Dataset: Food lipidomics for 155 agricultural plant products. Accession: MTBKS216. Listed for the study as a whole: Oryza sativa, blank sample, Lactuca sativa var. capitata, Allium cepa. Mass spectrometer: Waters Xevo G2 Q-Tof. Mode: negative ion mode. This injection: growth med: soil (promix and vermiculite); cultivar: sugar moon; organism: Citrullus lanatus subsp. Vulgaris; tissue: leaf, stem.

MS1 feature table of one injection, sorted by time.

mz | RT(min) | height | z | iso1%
123.0554 | 2.78 | 2.7e2 | - | -
261.8922 | 2.78 | 2.5e2 | - | -
136.0505 | 2.78 | 2.2e2 | - | -
199.8081 | 2.79 | 6.0e2 | - | -
669.4405 | 2.79 | 3.3e2 | - | -
255.8270 | 2.79 | 5.1e2 | - | -
773.4583 | 2.80 | 6.3e2 | - | -
670.4540 | 2.80 | 3.0e2 | - | -
121.0408 | 2.80 | 1.9e2 | - | -
159.9760 | 2.80 | 5.1e2 | - | -
691.4375 | 2.80 | 2.8e2 | - | -
827.4993 | 2.81 | 3.2e2 | - | -
159.9710 | 2.81 | 2.8e2 | - | -
902.5748 | 2.81 | 2.8e2 | - | -
146.9643 | 2.81 | 2.2e2 | - | -
101.9341 | 2.81 | 2.1e2 | - | -
847.4908 | 2.82 | 7.0e2 | - | -
833.5103 | 2.82 | 4.1e2 | - | -
830.4834 | 2.82 | 3.8e2 | - | -
320.7170 | 2.82 | 2.6e2 | - | -
930.5778 | 2.82 | 2.2e2 | - | -
864.5045 | 2.82 | 2.0e2 | - | -
693.4488 | 2.82 | 5.6e2 | - | -
671.4723 | 2.82 | 3.6e2 | - | -
322.7165 | 2.82 | 3.3e2 | - | -
160.8433 | 2.82 | 2.1e2 | - | -
919.5678 | 2.83 | 5.1e2 | 1 | 61
838.5544 | 2.83 | 3.7e2 | - | -
908.5402 | 2.83 | 2.8e2 | - | -
827.5127 | 2.83 | 6.4e2 | - | -
199.8019 | 2.83 | 4.4e2 | - | -
134.0356 | 2.83 | 2.1e2 | - | -
760.2499 | 2.83 | 2.0e2 | - | -
180.8398 | 2.84 | 4.9e2 | - | -
835.5054 | 2.84 | 2.1e2 | - | -
830.5139 | 2.85 | 4.5e2 | - | -
221.8429 | 2.85 | 5.8e2 | - | -
669.4516 | 2.85 | 5.7e2 | - | -
124.0455 | 2.85 | 3.0e2 | - | -
299.1981 | 2.85 | 2.3e2 | - | -
671.4640 | 2.86 | 5.9e2 | - | -
693.4521 | 2.86 | 3.0e2 | - | -
257.8205 | 2.86 | 4.0e2 | - | -
255.8197 | 2.87 | 3.9e2 | - | -
858.5520 | 2.88 | 4.3e2 | - | -
996.5542 | 2.88 | 2.1e2 | - | -
691.4482 | 2.88 | 2.2e2 | - | -
936.5632 | 2.89 | 4.3e2 | - | -
823.5444 | 2.89 | 2.6e2 | - | -
101.9332 | 2.89 | 2.4e2 | - | -
898.5861 | 2.89 | 3.2e2 | - | -
853.5340 | 2.89 | 1.9e2 | - | -
835.5046 | 2.90 | 4.1e2 | - | -
137.0363 | 2.90 | 3.6e2 | - | -
954.5052 | 2.90 | 3.4e2 | 1 | 78
144.9223 | 2.90 | 2.8e2 | - | -
692.4427 | 2.90 | 2.6e2 | - | -
987.5386 | 2.90 | 2.6e2 | - | -
134.8922 | 2.90 | 2.1e2 | - | -
865.5866 | 2.91 | 3.2e2 | - | -
672.4817 | 2.91 | 1.9e2 | - | -
320.7177 | 2.92 | 3.3e2 | - | -
919.5711 | 2.92 | 2.0e2 | - | -
937.5846 | 2.92 | 2.0e2 | - | -
669.4403 | 2.93 | 5.0e2 | - | -
823.5386 | 2.93 | 4.4e2 | - | -
255.8231 | 2.93 | 3.2e2 | - | -
1014.5710 | 2.94 | 2.9e2 | - | -
693.4431 | 2.94 | 2.7e2 | - | -
929.5958 | 2.94 | 2.4e2 | - | -
928.5732 | 2.95 | 3.8e2 | - | -
691.4370 | 2.95 | 3.0e2 | - | -
775.4766 | 2.95 | 3.0e2 | - | -
824.5289 | 2.95 | 2.8e2 | - | -
341.0897 | 2.95 | 1.9e2 | - | -
832.4976 | 2.95 | 5.6e2 | - | -
671.4716 | 2.95 | 4.4e2 | - | -
180.8396 | 2.96 | 5.4e2 | - | -
904.4717 | 2.96 | 4.9e2 | - | -
849.5258 | 2.96 | 4.6e2 | - | -
142.8799 | 2.96 | 2.1e2 | - | -
513.3109 | 2.97 | 6.8e2 | - | -
527.2892 | 2.97 | 4.4e2 | - | -
605.4176 | 2.97 | 3.0e2 | - | -
924.4433 | 2.97 | 2.4e2 | - | -
839.5221 | 2.97 | 1.9e2 | - | -
850.5106 | 2.99 | 6.5e2 | - | -
874.5412 | 2.99 | 4.5e2 | - | -
908.4624 | 2.99 | 4.1e2 | - | -
907.4408 | 2.99 | 3.6e2 | - | -
123.0532 | 2.99 | 3.2e2 | - | -
144.9182 | 2.99 | 2.1e2 | - | -
831.5019 | 3.01 | 7.2e2 | - | -
180.8427 | 3.01 | 5.7e2 | - | -
1025.6406 | 3.01 | 3.2e2 | - | -
609.3648 | 3.02 | 5.2e2 | - | -
255.8261 | 3.02 | 2.6e2 | - | -
609.3793 | 3.02 | 3.5e2 | - | -
847.4960 | 3.02 | 3.4e2 | - | -
148.0528 | 3.02 | 3.4e2 | - | -
757.4641 | 3.02 | 3.1e2 | - | -
829.5330 | 3.03 | 5.6e2 | - | -
144.8818 | 3.03 | 4.3e2 | - | -
693.4518 | 3.03 | 3.7e2 | - | -
840.5520 | 3.03 | 3.5e2 | - | -
918.5799 | 3.03 | 2.9e2 | - | -
850.4949 | 3.03 | 2.5e2 | - | -
162.0697 | 3.03 | 1.9e2 | - | -
887.4801 | 3.03 | 3.1e2 | - | -
830.5247 | 3.03 | 2.0e2 | - | -
199.8057 | 3.04 | 5.9e2 | - | -
691.4464 | 3.04 | 3.3e2 | - | -
822.5407 | 3.04 | 2.5e2 | - | -
124.0502 | 3.04 | 2.2e2 | - | -
975.5962 | 3.04 | 1.9e2 | - | -
106.0405 | 3.04 | 1.9e2 | - | -
221.8446 | 3.04 | 3.5e2 | - | -
160.8388 | 3.04 | 3.0e2 | - | -
130.0418 | 3.04 | 2.2e2 | - | -
728.5361 | 3.05 | 2.1e2 | - | -
959.6158 | 3.05 | 3.5e2 | - | -
832.5242 | 3.05 | 3.1e2 | - | -
142.8849 | 3.05 | 2.7e2 | - | -
257.8235 | 3.05 | 2.7e2 | - | -
563.1780 | 3.05 | 2.4e2 | - | -
948.6113 | 3.05 | 5.2e2 | - | -
920.5775 | 3.05 | 2.3e2 | - | -
836.5184 | 3.06 | 3.3e2 | - | -
1008.5680 | 3.06 | 2.6e2 | - | -
107.0256 | 3.06 | 2.5e2 | - | -
912.5946 | 3.06 | 2.4e2 | - | -
299.2016 | 3.06 | 2.4e2 | - | -
670.4505 | 3.06 | 2.6e2 | - | -
998.5739 | 3.06 | 2.4e2 | - | -
975.5928 | 3.07 | 5.1e2 | - | -
645.4286 | 3.07 | 2.2e2 | - | -
963.5808 | 3.07 | 4.0e2 | - | -
958.6167 | 3.07 | 3.9e2 | - | -
199.8126 | 3.07 | 2.9e2 | - | -
160.8460 | 3.07 | 2.4e2 | - | -
991.5797 | 3.08 | 5.0e2 | - | -
605.4158 | 3.08 | 2.4e2 | - | -
696.4773 | 3.08 | 2.1e2 | - | -
861.5627 | 3.09 | 5.3e2 | - | -
221.8393 | 3.09 | 4.9e2 | - | -
930.6074 | 3.09 | 4.3e2 | - | -
134.0363 | 3.09 | 3.5e2 | - | -
927.5674 | 3.10 | 2.5e2 | - | -
824.5462 | 3.11 | 7.2e2 | 1 | 45
669.4446 | 3.11 | 7.0e2 | - | -
916.5005 | 3.11 | 2.4e2 | - | -
825.5628 | 3.11 | 3.3e2 | - | -
936.5849 | 3.11 | 2.3e2 | - | -
811.4710 | 3.12 | 6.6e2 | 1 | 41
901.5948 | 3.12 | 2.1e2 | - | -
832.5323 | 3.13 | 4.0e2 | 1 | 32
320.7191 | 3.13 | 3.2e2 | - | -
144.8840 | 3.13 | 2.7e2 | - | -
219.8418 | 3.13 | 2.2e2 | - | -
823.5229 | 3.14 | 6.1e2 | - | -
180.8399 | 3.14 | 5.6e2 | - | -
827.5038 | 3.14 | 3.8e2 | - | -
136.0501 | 3.14 | 3.2e2 | - | -
788.5117 | 3.14 | 2.2e2 | - | -
825.4958 | 3.15 | 6.0e2 | - | -
852.5195 | 3.15 | 5.6e2 | - | -
744.4867 | 3.15 | 4.6e2 | - | -
843.5012 | 3.15 | 4.1e2 | - | -
671.4761 | 3.15 | 3.7e2 | - | -
853.5268 | 3.16 | 6.3e2 | - | -
693.4464 | 3.16 | 3.7e2 | - | -
144.9239 | 3.16 | 2.6e2 | - | -
856.5292 | 3.16 | 2.5e2 | - | -
949.4944 | 3.16 | 2.3e2 | - | -
840.5353 | 3.16 | 1.9e2 | - | -
148.0509 | 3.17 | 2.4e2 | - | -
927.5979 | 3.17 | 2.3e2 | - | -
911.5990 | 3.17 | 2.1e2 | - | -
912.5813 | 3.18 | 4.3e2 | - | -
633.4388 | 3.19 | 6.2e2 | - | -
123.0541 | 3.19 | 3.9e2 | - | -
910.5801 | 3.19 | 2.0e2 | - | -
180.8420 | 3.20 | 4.7e2 | - | -
888.5940 | 3.20 | 4.1e2 | 1 | 65
960.6203 | 3.22 | 2.4e2 | - | -
485.2751 | 3.22 | 2.1e2 | - | -
789.4758 | 3.23 | 5.0e2 | - | -
884.5592 | 3.23 | 2.0e2 | - | -
885.5787 | 3.25 | 2.6e2 | - | -
801.5537 | 3.27 | 5.1e2 | - | -
825.4932 | 3.27 | 3.4e2 | - | -
906.6065 | 3.27 | 3.2e2 | - | -
795.5274 | 3.27 | 2.0e2 | - | -
636.4117 | 3.28 | 7.2e2 | 1 | 45
820.5696 | 3.28 | 3.7e2 | - | -
861.5627 | 3.28 | 2.7e2 | - | -
102.9353 | 3.28 | 2.0e2 | - | -
862.5648 | 3.30 | 2.6e2 | - | -
804.4845 | 3.30 | 2.5e2 | - | -
961.6309 | 3.30 | 2.1e2 | - | -
